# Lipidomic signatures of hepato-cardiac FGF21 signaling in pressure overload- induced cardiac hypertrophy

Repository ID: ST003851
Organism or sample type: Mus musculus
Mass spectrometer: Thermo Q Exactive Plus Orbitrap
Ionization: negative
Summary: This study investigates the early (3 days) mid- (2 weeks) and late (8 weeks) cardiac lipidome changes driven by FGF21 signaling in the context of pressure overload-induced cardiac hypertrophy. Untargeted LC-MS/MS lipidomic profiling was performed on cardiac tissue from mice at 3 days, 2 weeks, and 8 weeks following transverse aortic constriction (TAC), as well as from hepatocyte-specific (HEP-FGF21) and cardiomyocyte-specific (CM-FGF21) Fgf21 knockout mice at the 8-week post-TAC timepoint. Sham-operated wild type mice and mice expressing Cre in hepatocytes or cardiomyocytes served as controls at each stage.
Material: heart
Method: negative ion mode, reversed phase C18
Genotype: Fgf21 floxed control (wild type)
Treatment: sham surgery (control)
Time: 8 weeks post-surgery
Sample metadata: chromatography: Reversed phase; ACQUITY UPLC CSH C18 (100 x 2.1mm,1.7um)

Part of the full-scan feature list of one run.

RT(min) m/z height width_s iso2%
13.00 497.0247 7.9e4 23 -
13.00 206.9878 6.1e4 28 -
13.01 171.8842 3.6e5 28 -
13.01 218.8773 1.3e5 24 -
13.02 819.6329 1.4e5 10 -
13.02 249.8918 1.3e5 13 -
13.02 185.0022 6.0e4 8 -
13.04 204.8781 1.3e5 71 -
13.04 173.8813 1.2e5 22 -
13.04 197.9056 8.9e4 11 -
13.04 1211.7517 6.9e4 9 -
13.05 832.6087 1.6e5 13 -
13.05 246.8948 1.4e5 11 -
13.05 161.9124 1.3e5 121 -
13.05 830.6094 8.5e4 4 -
13.05 246.9013 8.3e4 17 -
13.06 178.8577 1.5e5 4 -
13.06 201.8791 1.3e5 64 -
13.06 793.6168 1.2e5 28 -
13.06 293.1797 1.1e5 33 -
13.06 209.8798 1.1e5 36 -
13.06 581.0245 6.2e4 7 -
13.08 818.6292 2.5e5 11 -
13.09 210.8478 1.2e5 7 -
13.09 1235.7513 8.5e4 9 -
13.09 247.8988 7.6e4 13 -
13.10 814.6428 1.9e5 4 -
13.10 205.8770 1.6e5 65 -
13.10 894.6608 1.5e5 6 -
13.10 820.5881 1.2e5 3 -
13.10 176.8582 1.1e5 10 -
13.10 385.0311 6.2e4 6 -
13.12 667.5639 2.6e5 5 -
13.12 758.5715 2.2e5 7 -
13.12 868.6447 2.0e5 6 -
13.12 819.6609 1.5e5 5 -
13.12 872.6398 7.2e4 7 -
13.12 828.4863 6.7e4 3 -
13.12 854.5922 6.1e4 10 -
13.12 230.9879 6.1e4 18 -
13.13 178.8576 2.5e5 10 -
13.13 846.6682 1.9e5 3 -
13.13 180.9883 1.1e5 76 -
13.13 790.5404 9.9e4 37 -
13.13 211.8477 9.6e4 23 -
13.13 451.0392 8.1e4 26 -
13.13 295.0013 7.8e4 16 -
13.13 463.0227 7.8e4 73 -
13.13 336.9932 6.4e4 11 -
13.13 591.0283 6.2e4 10 -
13.13 515.0150 6.1e4 50 -
13.13 252.9904 6.0e4 37 -
13.13 541.0508 5.8e4 9 -
13.14 850.5615 1.1e5 32 -
13.14 159.9776 1.1e5 26 -
13.14 501.0364 9.8e4 15 -
13.14 796.5869 9.7e4 3 -
13.14 561.0371 8.5e4 44 -
13.14 527.0348 7.8e4 19 -
13.14 877.4888 7.7e4 7 -
13.14 245.0041 7.6e4 28 -
13.14 621.0380 7.6e4 15 -
13.14 232.9839 7.5e4 11 -
13.14 315.0078 7.3e4 107 -
13.14 455.0142 7.0e4 21 -
13.14 175.0866 6.5e4 10 -
13.14 279.0063 6.4e4 26 -
13.14 587.0533 6.4e4 8 -
13.14 190.0864 6.1e4 18 -
13.14 301.0118 5.8e4 36 -
13.16 971.6530 3.5e5 4 -
13.16 1006.6057 3.1e5 4 -
13.16 847.6476 3.0e5 6 -
13.16 797.6542 2.8e5 7 -
13.16 473.2829 2.7e5 11 -
13.16 878.5017 1.8e5 4 -
13.16 925.6633 1.7e5 4 -
13.16 878.5929 1.7e5 33 -
13.16 798.6467 1.2e5 4 -
13.16 481.3327 1.1e5 12 -
13.16 760.5847 9.4e4 11 -
13.16 212.9973 9.0e4 47 -
13.16 577.0320 8.9e4 26 -
13.16 611.0344 7.3e4 153 -
13.16 195.0066 7.2e4 52 -
13.16 545.0255 7.0e4 23 -
13.16 367.0205 6.6e4 22 -
13.16 212.8450 6.6e4 15 -
13.16 191.0816 6.4e4 21 -
13.16 449.0435 6.2e4 11 -
13.16 565.0490 6.2e4 15 -
13.16 429.0369 6.1e4 18 -
13.16 607.0591 6.0e4 9 -
13.16 573.0565 5.9e4 10 -
13.16 207.0042 5.8e4 27 -
13.19 279.1715 1.6e5 14 -
13.19 934.6556 1.5e5 6 -
13.19 701.5844 1.4e5 8 -
13.19 743.5955 1.2e5 6 -
13.19 267.0063 7.7e4 75 -
13.19 289.0117 7.6e4 18 -
13.19 163.8885 6.1e4 10 -
13.21 1141.8441 3.5e5 11 36
13.21 1044.8572 3.5e5 11 25
13.21 980.5900 3.1e5 6 31
13.21 626.5480 2.6e5 7 -
13.21 899.6472 2.3e5 5 -
13.21 979.5916 2.1e5 5 -
13.21 598.5170 2.0e5 6 -
13.21 718.5751 1.5e5 12 -
13.21 815.5629 1.4e5 13 -
13.21 735.5816 1.1e5 6 -
13.21 723.5358 8.7e4 29 -
13.21 1007.8980 8.1e4 9 -
13.21 479.0336 7.6e4 18 -
13.21 445.0318 7.1e4 33 -
13.21 774.5454 7.1e4 30 -
13.21 477.0379 7.0e4 20 -
13.21 625.0501 6.8e4 67 -
13.21 615.0462 6.7e4 69 -
13.21 152.8853 6.6e4 13 -
13.21 483.0088 6.3e4 71 -
13.21 623.0539 5.9e4 10 -
13.21 513.0191 5.9e4 43 -
13.23 709.6471 2.1e5 8 -
13.23 870.6600 1.3e5 7 -
13.23 162.8872 1.1e5 90 -
13.23 264.9908 9.4e4 42 -
13.23 332.9984 8.4e4 32 -
13.23 307.0023 7.7e4 40 -
13.23 695.5045 7.1e4 15 -
13.23 169.0071 6.9e4 41 -
13.23 164.9957 6.8e4 34 -
13.23 631.0412 6.5e4 37 -
13.23 198.9979 6.2e4 12 -
13.23 557.0253 6.0e4 15 -
13.23 517.0308 5.8e4 20 -
13.24 863.6867 2.5e5 5 -
13.24 844.6438 2.3e5 7 -
13.24 246.9998 1.2e5 382 -
13.24 569.0242 6.0e4 41 -
13.25 497.0246 9.5e4 62 -
13.25 469.0295 9.2e4 51 -
13.25 419.0328 9.0e4 22 -
13.25 879.5960 8.1e4 42 -
13.25 529.0306 8.0e4 39 -
13.25 397.0311 7.0e4 26 -
13.25 493.0494 6.9e4 8 -
13.25 707.0533 6.7e4 18 -
13.25 505.0117 6.2e4 6 -
13.25 223.0192 6.2e4 10 -
13.25 851.6136 5.9e4 6 -
13.27 423.0082 7.7e4 75 -
13.27 485.0245 6.3e4 30 -
13.27 481.0129 6.3e4 30 -
13.27 555.0286 6.1e4 26 -
13.28 877.6298 1.4e5 7 -
13.28 401.0061 9.6e4 54 -
13.28 883.6920 7.7e4 5 -
13.28 609.0382 6.6e4 40 -
13.28 205.0085 6.0e4 10 -
13.28 385.0312 5.8e4 15 -
13.29 176.8583 1.5e5 5 -
13.29 273.0169 1.3e5 13 -
13.29 854.5023 8.3e4 4 -
13.29 389.0061 7.6e4 22 -
13.29 327.0078 7.2e4 9 -
13.29 791.5436 6.8e4 11 -
13.29 413.0259 6.6e4 46 -
13.29 639.0288 6.4e4 8 -
13.29 281.0046 6.4e4 8 -
13.29 349.0133 6.4e4 31 -
13.29 649.0319 6.0e4 15 -
13.29 453.0181 5.8e4 26 -
13.29 277.0107 5.8e4 19 -
13.31 816.5928 2.2e5 4 -
13.31 583.0397 7.5e4 31 -
13.31 643.0409 6.7e4 71 -
13.31 180.9908 6.6e4 38 -
13.34 846.6029 3.1e5 5 -
13.36 465.0181 8.5e4 225 -
13.36 194.9878 7.5e4 71 -
13.36 936.6712 6.6e4 4 -
13.37 628.5447 3.6e5 4 -
13.37 664.5893 2.6e5 4 -
13.37 830.6091 1.1e5 4 -
13.37 910.6557 8.7e4 4 -
13.37 197.9056 7.6e4 8 -
13.37 367.0040 6.7e4 26 -
13.37 303.0074 6.6e4 11 -
13.39 1213.7679 9.2e4 6 -
13.41 670.6000 1.2e5 4 -
13.41 274.9959 6.9e4 14 -
13.41 872.5122 6.1e4 3 -
13.41 197.8071 5.7e4 3 -
13.42 218.8771 1.1e5 8 -
13.42 206.8784 8.0e4 18 -
13.42 192.8554 7.6e4 14 -
13.42 221.0242 6.3e4 7 -
13.43 742.5769 7.5e4 4 -
